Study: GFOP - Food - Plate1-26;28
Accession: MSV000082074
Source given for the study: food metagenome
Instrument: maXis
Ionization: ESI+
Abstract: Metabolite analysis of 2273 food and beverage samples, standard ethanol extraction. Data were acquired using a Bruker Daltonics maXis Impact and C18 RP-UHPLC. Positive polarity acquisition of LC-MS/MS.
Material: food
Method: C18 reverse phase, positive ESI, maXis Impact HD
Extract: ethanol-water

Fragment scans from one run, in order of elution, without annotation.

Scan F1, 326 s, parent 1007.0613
201.127 -> 0.306 / 226.123 -> 0.191 / 227.107 -> 0.590 / 249.132 -> 0.237 / 300.197 -> 0.598 / 326.177 -> 0.425 / 340.167 -> 0.456 / 342.186 -> 0.226 / 453.253 -> 0.357 / 455.273 -> 0.296 / 463.262 -> 0.193 / 475.229 -> 1.000 / 476.233 -> 0.229 / 583.333 -> 0.856 / 584.335 -> 0.344 / 638.359 -> 0.373 / 707.387 -> 0.187 / 809.430 -> 0.192 / 908.496 -> 0.220 / 933.553 -> 0.250 / 968.036 -> 0.198 / 968.534 -> 0.175

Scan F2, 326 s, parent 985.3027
199.111 -> 0.194 / 213.163 -> 0.221 / 226.122 -> 0.250 / 227.107 -> 0.658 / 249.131 -> 0.288 / 326.176 -> 0.453 / 340.167 -> 0.581 / 342.186 -> 0.209 / 365.225 -> 0.192 / 453.253 -> 0.359 / 455.271 -> 0.294 / 475.229 -> 1.000 / 476.233 -> 0.209 / 583.332 -> 0.834 / 584.335 -> 0.333 / 620.352 -> 0.257 / 638.361 -> 0.372 / 809.430 -> 0.200 / 908.499 -> 0.195 / 924.518 -> 0.194 / 925.017 -> 0.226 / 933.551 -> 0.224

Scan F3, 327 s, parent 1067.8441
201.127 -> 0.480 / 226.123 -> 0.426 / 227.106 -> 0.540 / 296.202 -> 0.345 / 300.196 -> 0.923 / 326.177 -> 0.661 / 340.167 -> 0.947 / 342.186 -> 0.313 / 365.225 -> 0.306 / 453.252 -> 0.682 / 455.269 -> 0.318 / 463.262 -> 0.357 / 583.332 -> 0.957 / 584.335 -> 0.446 / 638.360 -> 0.613 / 908.492 -> 0.322 / 933.549 -> 0.447 / 934.557 -> 0.316 / 968.034 -> 0.393 / 968.534 -> 0.497 / 1032.620 -> 1.000 / 1033.625 -> 0.620

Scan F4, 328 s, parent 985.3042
136.079 -> 0.194 / 199.111 -> 0.220 / 226.123 -> 0.253 / 227.106 -> 0.664 / 249.131 -> 0.257 / 326.177 -> 0.503 / 340.168 -> 0.567 / 342.186 -> 0.251 / 365.225 -> 0.191 / 376.230 -> 0.192 / 453.252 -> 0.364 / 455.272 -> 0.346 / 475.230 -> 0.918 / 476.233 -> 0.219 / 583.332 -> 1.000 / 584.336 -> 0.344 / 620.352 -> 0.259 / 638.359 -> 0.354 / 809.429 -> 0.186 / 908.497 -> 0.185 / 925.016 -> 0.186 / 933.554 -> 0.243

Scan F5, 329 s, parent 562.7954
70.069 -> 0.094 / 72.084 -> 0.131 / 120.083 -> 1.000 / 141.105 -> 0.115 / 166.090 -> 0.441 / 169.100 -> 0.133 / 192.105 -> 0.599 / 199.111 -> 0.339 / 217.136 -> 0.474 / 220.101 -> 0.287 / 227.107 -> 0.765 / 228.108 -> 0.109 / 245.132 -> 0.396 / 265.159 -> 0.128 / 316.169 -> 0.081 / 319.171 -> 0.567 / 320.174 -> 0.142 / 326.176 -> 0.261 / 374.177 -> 0.125 / 390.210 -> 0.251 / 471.230 -> 0.160 / 491.256 -> 0.120

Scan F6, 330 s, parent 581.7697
120.083 -> 0.112 / 371.176 -> 0.080 / 371.674 -> 0.047 / 385.173 -> 0.096 / 394.177 -> 0.197 / 394.678 -> 0.078 / 435.697 -> 1.000 / 436.197 -> 0.484 / 436.698 -> 0.150 / 449.696 -> 0.183 / 450.193 -> 0.085 / 458.699 -> 0.153 / 459.200 -> 0.071 / 508.233 -> 0.143 / 508.735 -> 0.073 / 581.768 -> 0.236

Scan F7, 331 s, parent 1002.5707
197.132 -> 0.240 / 199.110 -> 0.230 / 201.126 -> 0.467 / 226.122 -> 0.306 / 227.106 -> 0.685 / 231.174 -> 0.267 / 300.197 -> 0.604 / 326.176 -> 0.478 / 340.166 -> 0.460 / 342.185 -> 0.304 / 365.225 -> 0.226 / 453.253 -> 0.365 / 455.270 -> 0.333 / 457.272 -> 1.000 / 458.277 -> 0.218 / 463.261 -> 0.260 / 583.331 -> 0.955 / 584.334 -> 0.339 / 638.359 -> 0.478 / 707.387 -> 0.197 / 933.549 -> 0.208 / 968.534 -> 0.204

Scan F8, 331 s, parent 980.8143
213.163 -> 0.278 / 226.122 -> 0.253 / 227.106 -> 0.658 / 231.174 -> 0.284 / 326.177 -> 0.509 / 340.168 -> 0.569 / 342.186 -> 0.294 / 365.225 -> 0.200 / 453.255 -> 0.376 / 455.273 -> 0.327 / 457.272 -> 1.000 / 458.275 -> 0.257 / 583.333 -> 0.897 / 584.335 -> 0.243 / 609.345 -> 0.257 / 620.351 -> 0.238 / 638.359 -> 0.395 / 809.431 -> 0.232 / 908.494 -> 0.206 / 924.517 -> 0.203 / 925.020 -> 0.204 / 933.554 -> 0.253

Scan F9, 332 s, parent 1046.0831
120.082 -> 0.420 / 187.147 -> 0.508 / 197.131 -> 0.394 / 201.127 -> 0.488 / 227.107 -> 0.494 / 300.196 -> 1.000 / 306.154 -> 0.475 / 326.176 -> 0.771 / 340.165 -> 0.729 / 342.187 -> 0.374 / 453.255 -> 0.607 / 463.265 -> 0.327 / 583.331 -> 0.980 / 584.337 -> 0.345 / 609.349 -> 0.326 / 631.322 -> 0.665 / 638.360 -> 0.542 / 908.493 -> 0.329 / 933.548 -> 0.390 / 968.531 -> 0.364 / 1032.622 -> 0.924 / 1033.625 -> 0.375

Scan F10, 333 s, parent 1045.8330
120.083 -> 0.546 / 129.105 -> 0.209 / 136.077 -> 0.245 / 169.136 -> 0.226 / 183.152 -> 0.209 / 187.148 -> 1.000 / 197.130 -> 0.188 / 201.124 -> 0.186 / 215.143 -> 0.220 / 226.122 -> 0.223 / 231.173 -> 0.271 / 292.132 -> 0.184 / 300.194 -> 0.252 / 326.175 -> 0.301 / 340.168 -> 0.338 / 367.237 -> 0.188 / 453.251 -> 0.233 / 583.329 -> 0.392 / 584.340 -> 0.193 / 638.361 -> 0.221 / 1032.619 -> 0.273 / 1033.619 -> 0.231

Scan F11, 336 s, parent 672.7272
86.099 -> 0.305 / 110.073 -> 0.204 / 115.089 -> 0.163 / 129.105 -> 0.786 / 130.106 -> 0.124 / 136.078 -> 0.432 / 157.137 -> 1.000 / 185.131 -> 0.317 / 198.126 -> 0.211 / 226.123 -> 0.742 / 226.159 -> 0.331 / 233.134 -> 0.193 / 249.164 -> 0.103 / 261.128 -> 0.203 / 264.134 -> 0.171 / 266.129 -> 0.114 / 284.141 -> 0.216 / 389.186 -> 0.254 / 397.227 -> 0.120 / 405.734 -> 0.333 / 406.237 -> 0.192 / 550.342 -> 0.212

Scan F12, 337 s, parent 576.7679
70.068 -> 0.136 / 84.084 -> 0.163 / 86.098 -> 0.338 / 110.074 -> 0.184 / 115.088 -> 0.174 / 129.104 -> 1.000 / 136.078 -> 0.381 / 157.136 -> 0.540 / 159.095 -> 0.142 / 185.133 -> 0.125 / 198.126 -> 0.173 / 226.121 -> 0.387 / 226.159 -> 0.170 / 239.153 -> 0.151 / 247.109 -> 0.134 / 256.148 -> 0.224 / 261.128 -> 0.152 / 284.143 -> 0.248 / 389.188 -> 0.242 / 405.735 -> 0.155 / 451.275 -> 0.139 / 550.341 -> 0.155

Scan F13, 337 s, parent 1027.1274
86.099 -> 0.301 / 120.083 -> 1.000 / 136.077 -> 0.252 / 169.136 -> 0.249 / 183.151 -> 0.198 / 197.133 -> 0.188 / 211.147 -> 0.240 / 217.085 -> 0.208 / 226.121 -> 0.255 / 231.173 -> 0.234 / 258.111 -> 0.167 / 278.154 -> 0.294 / 292.133 -> 0.174 / 296.166 -> 0.283 / 367.239 -> 0.198 / 395.235 -> 0.349 / 441.315 -> 0.210 / 526.275 -> 0.177 / 809.388 -> 0.187 / 922.468 -> 0.198 / 942.835 -> 0.219 / 943.164 -> 0.176

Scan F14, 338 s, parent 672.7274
70.068 -> 0.197 / 84.085 -> 0.158 / 86.099 -> 0.619 / 115.088 -> 0.251 / 129.104 -> 0.929 / 136.078 -> 0.570 / 157.136 -> 1.000 / 158.141 -> 0.176 / 181.099 -> 0.143 / 185.130 -> 0.342 / 198.125 -> 0.393 / 226.122 -> 0.808 / 226.158 -> 0.258 / 239.154 -> 0.151 / 256.148 -> 0.161 / 261.126 -> 0.307 / 284.145 -> 0.429 / 327.203 -> 0.169 / 389.189 -> 0.369 / 405.734 -> 0.489 / 406.234 -> 0.256 / 516.296 -> 0.141

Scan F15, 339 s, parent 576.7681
70.068 -> 0.132 / 84.084 -> 0.168 / 86.098 -> 0.381 / 110.074 -> 0.269 / 129.104 -> 1.000 / 136.078 -> 0.509 / 157.137 -> 0.630 / 173.133 -> 0.134 / 185.130 -> 0.158 / 198.126 -> 0.130 / 226.121 -> 0.492 / 226.159 -> 0.207 / 233.131 -> 0.237 / 235.150 -> 0.133 / 239.153 -> 0.214 / 247.110 -> 0.136 / 261.128 -> 0.148 / 264.137 -> 0.160 / 284.143 -> 0.219 / 389.186 -> 0.271 / 405.737 -> 0.246 / 550.340 -> 0.185

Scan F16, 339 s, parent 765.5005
86.099 -> 0.090 / 120.083 -> 0.203 / 227.179 -> 0.043 / 233.168 -> 0.570 / 234.172 -> 0.094 / 245.189 -> 0.092 / 261.163 -> 1.000 / 262.167 -> 0.161 / 329.226 -> 0.060 / 374.250 -> 0.590 / 375.253 -> 0.111 / 392.259 -> 0.067 / 408.233 -> 0.065 / 487.336 -> 0.049 / 493.323 -> 0.096 / 494.328 -> 0.048 / 521.320 -> 0.202 / 522.324 -> 0.070 / 606.410 -> 0.048 / 634.404 -> 0.115 / 765.502 -> 0.062

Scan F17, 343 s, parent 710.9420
86.098 -> 0.189 / 120.084 -> 0.161 / 136.078 -> 1.000 / 137.082 -> 0.117 / 245.188 -> 0.166 / 249.163 -> 0.716 / 250.168 -> 0.193 / 253.169 -> 0.088 / 258.113 -> 0.093 / 261.163 -> 0.102 / 277.158 -> 0.301 / 278.160 -> 0.064 / 353.191 -> 0.075 / 371.199 -> 0.142 / 406.202 -> 0.077 / 458.769 -> 0.091 / 459.273 -> 0.079 / 515.318 -> 0.115 / 534.262 -> 0.064 / 574.850 -> 0.071 / 575.352 -> 0.079 / 661.448 -> 0.144

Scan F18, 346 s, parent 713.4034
120.083 -> 0.655 / 166.089 -> 0.366 / 199.110 -> 0.315 / 217.137 -> 0.204 / 227.107 -> 0.807 / 228.107 -> 0.152 / 233.169 -> 0.803 / 245.131 -> 0.250 / 261.163 -> 1.000 / 262.165 -> 0.165 / 265.156 -> 0.180 / 326.176 -> 0.393 / 360.233 -> 0.167 / 374.175 -> 0.165 / 374.249 -> 0.597 / 375.253 -> 0.213 / 471.231 -> 0.170 / 491.256 -> 0.445 / 521.322 -> 0.150 / 542.271 -> 0.147 / 620.388 -> 0.144 / 691.427 -> 0.189

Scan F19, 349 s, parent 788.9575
86.098 -> 0.219 / 120.083 -> 1.000 / 233.168 -> 0.456 / 245.190 -> 0.377 / 261.163 -> 0.354 / 371.195 -> 0.247 / 371.696 -> 0.152 / 392.262 -> 0.136 / 406.716 -> 0.692 / 407.213 -> 0.280 / 480.249 -> 0.380 / 480.751 -> 0.205 / 481.251 -> 0.156 / 536.787 -> 0.489 / 537.295 -> 0.341 / 537.795 -> 0.142 / 593.336 -> 0.473 / 593.836 -> 0.483 / 613.327 -> 0.134 / 666.866 -> 0.226 / 667.370 -> 0.154 / 741.383 -> 0.174

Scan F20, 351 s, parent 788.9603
86.100 -> 0.414 / 120.082 -> 1.000 / 121.086 -> 0.143 / 233.169 -> 0.414 / 245.190 -> 0.294 / 261.162 -> 0.317 / 371.195 -> 0.533 / 371.696 -> 0.162 / 374.252 -> 0.138 / 406.713 -> 0.990 / 407.214 -> 0.330 / 480.249 -> 0.673 / 480.751 -> 0.272 / 481.246 -> 0.141 / 536.791 -> 0.467 / 537.291 -> 0.336 / 537.784 -> 0.137 / 593.334 -> 0.364 / 593.834 -> 0.298 / 613.319 -> 0.126 / 666.874 -> 0.148 / 741.391 -> 0.140

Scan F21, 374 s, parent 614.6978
86.099 -> 0.276 / 115.089 -> 0.129 / 136.078 -> 1.000 / 143.121 -> 0.438 / 198.127 -> 0.187 / 226.121 -> 0.554 / 240.101 -> 0.112 / 243.144 -> 0.111 / 253.170 -> 0.122 / 258.114 -> 0.172 / 271.181 -> 0.130 / 288.208 -> 0.269 / 355.167 -> 0.556 / 356.168 -> 0.116 / 371.198 -> 0.132 / 401.292 -> 0.364 / 402.292 -> 0.115 / 426.240 -> 0.117 / 454.236 -> 0.370 / 514.379 -> 0.245 / 515.383 -> 0.121 / 567.320 -> 0.099

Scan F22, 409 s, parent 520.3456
86.100 -> 0.065 / 104.110 -> 0.146 / 125.002 -> 0.064 / 184.075 -> 1.000 / 185.079 -> 0.050 / 520.348 -> 0.204

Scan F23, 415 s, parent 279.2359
67.057 -> 0.186 / 79.057 -> 0.172 / 81.072 -> 0.645 / 93.074 -> 0.106 / 95.088 -> 1.000 / 105.072 -> 0.079 / 107.088 -> 0.131 / 109.103 -> 0.668 / 110.107 -> 0.059 / 119.087 -> 0.075 / 121.104 -> 0.081 / 123.119 -> 0.206 / 133.103 -> 0.076 / 135.119 -> 0.105 / 137.134 -> 0.095 / 145.105 -> 0.053 / 147.119 -> 0.071 / 159.120 -> 0.058 / 279.237 -> 0.093

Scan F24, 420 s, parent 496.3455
104.109 -> 0.164 / 125.002 -> 0.051 / 184.076 -> 1.000 / 185.078 -> 0.047 / 478.336 -> 0.043 / 496.347 -> 0.212

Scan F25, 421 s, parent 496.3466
86.098 -> 0.059 / 104.109 -> 0.271 / 125.002 -> 0.098 / 184.076 -> 1.000 / 185.080 -> 0.054 / 313.276 -> 0.056 / 496.348 -> 0.158

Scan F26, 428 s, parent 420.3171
120.083 -> 1.000 / 121.086 -> 0.116 / 149.061 -> 0.079 / 166.089 -> 0.625 / 167.025 -> 0.058 / 167.094 -> 0.057

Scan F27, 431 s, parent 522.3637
104.109 -> 0.177 / 125.004 -> 0.048 / 184.076 -> 1.000 / 185.080 -> 0.054 / 339.295 -> 0.041 / 504.350 -> 0.048 / 522.365 -> 0.189

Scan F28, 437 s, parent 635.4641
261.103 -> 0.045 / 319.198 -> 0.051 / 337.210 -> 0.615 / 338.215 -> 0.076 / 355.221 -> 1.000 / 356.224 -> 0.181 / 373.233 -> 0.048 / 635.464 -> 0.063

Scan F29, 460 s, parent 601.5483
125.098 -> 0.082 / 135.119 -> 0.107 / 139.114 -> 0.119 / 143.109 -> 0.066 / 149.135 -> 0.116 / 153.130 -> 0.129 / 163.151 -> 0.105 / 167.146 -> 0.113 / 171.141 -> 0.067 / 177.166 -> 0.084 / 181.161 -> 0.093 / 185.157 -> 0.074 / 195.177 -> 0.091 / 199.172 -> 0.069 / 209.193 -> 0.068 / 213.188 -> 0.074 / 247.246 -> 0.453 / 248.249 -> 0.097 / 265.256 -> 0.764 / 266.260 -> 0.151 / 283.267 -> 1.000 / 284.271 -> 0.194

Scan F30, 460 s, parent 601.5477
125.098 -> 0.111 / 135.119 -> 0.130 / 139.114 -> 0.147 / 143.109 -> 0.085 / 149.135 -> 0.144 / 153.129 -> 0.176 / 157.125 -> 0.088 / 163.150 -> 0.128 / 167.146 -> 0.142 / 171.141 -> 0.084 / 177.166 -> 0.135 / 181.162 -> 0.133 / 185.157 -> 0.079 / 191.182 -> 0.091 / 195.178 -> 0.098 / 199.172 -> 0.084 / 247.245 -> 0.475 / 248.249 -> 0.105 / 265.256 -> 0.855 / 266.260 -> 0.173 / 283.267 -> 1.000 / 284.271 -> 0.208

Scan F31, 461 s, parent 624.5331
323.260 -> 0.049 / 477.997 -> 0.043 / 540.013 -> 0.112 / 558.024 -> 0.046 / 622.036 -> 1.000

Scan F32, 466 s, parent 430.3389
120.083 -> 1.000 / 121.087 -> 0.134 / 131.052 -> 0.055 / 149.063 -> 0.058 / 166.090 -> 0.321

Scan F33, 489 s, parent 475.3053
251.050 -> 0.918 / 252.056 -> 0.130 / 307.115 -> 1.000 / 308.120 -> 0.211 / 363.176 -> 0.825 / 364.181 -> 0.204 / 381.187 -> 0.044 / 419.245 -> 0.115 / 420.241 -> 0.040

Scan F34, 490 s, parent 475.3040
251.050 -> 1.000 / 252.055 -> 0.144 / 307.113 -> 0.995 / 308.118 -> 0.184 / 363.175 -> 0.951 / 364.181 -> 0.206 / 365.180 -> 0.048 / 419.239 -> 0.112

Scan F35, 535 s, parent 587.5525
558.021 -> 0.052 / 587.552 -> 1.000

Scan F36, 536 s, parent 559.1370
223.068 -> 0.097 / 225.063 -> 0.086 / 283.051 -> 0.027 / 285.010 -> 0.031 / 287.008 -> 0.046 / 299.065 -> 0.081 / 301.061 -> 0.094 / 302.064 -> 0.027 / 355.073 -> 0.032 / 357.071 -> 0.108 / 358.071 -> 0.036 / 373.102 -> 0.029 / 559.137 -> 1.000

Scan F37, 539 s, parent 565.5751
281.298 -> 0.143 / 282.283 -> 1.000 / 283.286 -> 0.247 / 299.309 -> 0.202 / 300.309 -> 0.056 / 309.330 -> 0.153 / 310.315 -> 0.991 / 311.315 -> 0.279 / 327.337 -> 0.217 / 328.340 -> 0.058 / 565.571 -> 0.054

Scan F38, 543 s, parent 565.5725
281.297 -> 0.163 / 282.283 -> 0.774 / 283.288 -> 0.171 / 299.309 -> 0.279 / 300.312 -> 0.065 / 309.327 -> 0.108 / 310.315 -> 1.000 / 311.319 -> 0.201 / 312.318 -> 0.048 / 327.341 -> 0.295 / 565.569 -> 0.091

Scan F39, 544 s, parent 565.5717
281.298 -> 0.188 / 282.285 -> 1.000 / 283.285 -> 0.241 / 299.309 -> 0.300 / 300.317 -> 0.078 / 309.326 -> 0.149 / 310.314 -> 0.966 / 311.320 -> 0.151 / 327.341 -> 0.297 / 328.343 -> 0.046 / 565.574 -> 0.103

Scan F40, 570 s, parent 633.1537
149.046 -> 0.032 / 223.067 -> 0.115 / 224.066 -> 0.044 / 225.059 -> 0.055 / 283.052 -> 0.022 / 285.014 -> 0.074 / 286.011 -> 0.040 / 287.011 -> 0.044 / 299.065 -> 0.071 / 300.066 -> 0.034 / 301.061 -> 0.058 / 302.063 -> 0.031 / 355.075 -> 0.116 / 356.071 -> 0.107 / 357.071 -> 0.213 / 358.070 -> 0.055 / 359.034 -> 0.033 / 360.032 -> 0.030 / 361.032 -> 0.035 / 373.105 -> 0.029 / 431.093 -> 0.036 / 633.153 -> 1.000

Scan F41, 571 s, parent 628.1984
73.050 -> 0.075 / 149.048 -> 0.111 / 167.054 -> 0.076 / 223.066 -> 0.813 / 224.065 -> 0.081 / 225.045 -> 0.229 / 226.047 -> 0.086 / 267.003 -> 0.197 / 281.053 -> 0.129 / 285.012 -> 0.347 / 286.014 -> 0.093 / 299.064 -> 0.520 / 300.066 -> 0.155 / 341.019 -> 0.079 / 355.074 -> 1.000 / 356.074 -> 0.300 / 357.070 -> 0.233 / 359.033 -> 0.310 / 360.031 -> 0.077 / 371.104 -> 0.262 / 429.088 -> 0.100 / 625.042 -> 0.070

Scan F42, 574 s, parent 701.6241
105.072 -> 0.042 / 131.087 -> 0.049 / 184.076 -> 0.307 / 355.303 -> 0.120 / 367.302 -> 0.057 / 384.330 -> 1.000 / 385.333 -> 0.317 / 386.336 -> 0.042 / 401.357 -> 0.388 / 402.359 -> 0.125 / 665.604 -> 0.251 / 666.606 -> 0.137

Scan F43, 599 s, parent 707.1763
149.047 -> 0.025 / 184.075 -> 0.171 / 185.079 -> 0.025 / 223.063 -> 0.046 / 224.065 -> 0.029 / 225.064 -> 0.031 / 281.057 -> 0.023 / 286.012 -> 0.021 / 299.067 -> 0.035 / 300.067 -> 0.041 / 301.066 -> 0.024 / 355.073 -> 0.071 / 356.073 -> 0.042 / 357.070 -> 0.110 / 358.069 -> 0.032 / 359.034 -> 0.034 / 360.037 -> 0.042 / 361.032 -> 0.045 / 372.107 -> 0.034 / 373.103 -> 0.026 / 431.089 -> 0.023 / 707.173 -> 1.000

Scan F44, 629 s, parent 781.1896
125.003 -> 0.044 / 184.075 -> 1.000 / 185.079 -> 0.049 / 357.075 -> 0.047 / 781.188 -> 0.212

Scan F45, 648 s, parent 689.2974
271.190 -> 0.047 / 293.177 -> 0.049 / 411.350 -> 0.106 / 433.334 -> 0.071 / 521.386 -> 1.000 / 522.387 -> 0.296 / 523.391 -> 0.049

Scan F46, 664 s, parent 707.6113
203.050 -> 0.026 / 705.593 -> 0.083 / 707.611 -> 1.000

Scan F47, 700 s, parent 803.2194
438.296 -> 0.034 / 525.348 -> 0.037 / 577.448 -> 0.089 / 578.443 -> 0.030 / 612.930 -> 0.026 / 803.224 -> 1.000

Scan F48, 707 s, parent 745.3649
299.224 -> 0.047 / 467.414 -> 0.090 / 489.393 -> 0.051 / 495.268 -> 0.040 / 577.448 -> 1.000 / 578.450 -> 0.434 / 579.453 -> 0.105 / 663.460 -> 0.053 / 685.438 -> 0.073

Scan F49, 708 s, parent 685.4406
685.440 -> 1.000

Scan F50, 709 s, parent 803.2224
438.293 -> 0.027 / 577.455 -> 0.027 / 603.457 -> 0.070 / 803.225 -> 1.000

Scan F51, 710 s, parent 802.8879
380.254 -> 0.048 / 409.271 -> 0.044 / 525.344 -> 0.037 / 563.473 -> 0.048 / 564.477 -> 0.047 / 578.449 -> 0.039 / 583.382 -> 0.036 / 603.464 -> 0.079 / 802.891 -> 1.000

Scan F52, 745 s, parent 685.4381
605.474 -> 0.051 / 685.437 -> 1.000

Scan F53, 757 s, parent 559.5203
559.437 -> 0.041 / 559.521 -> 1.000
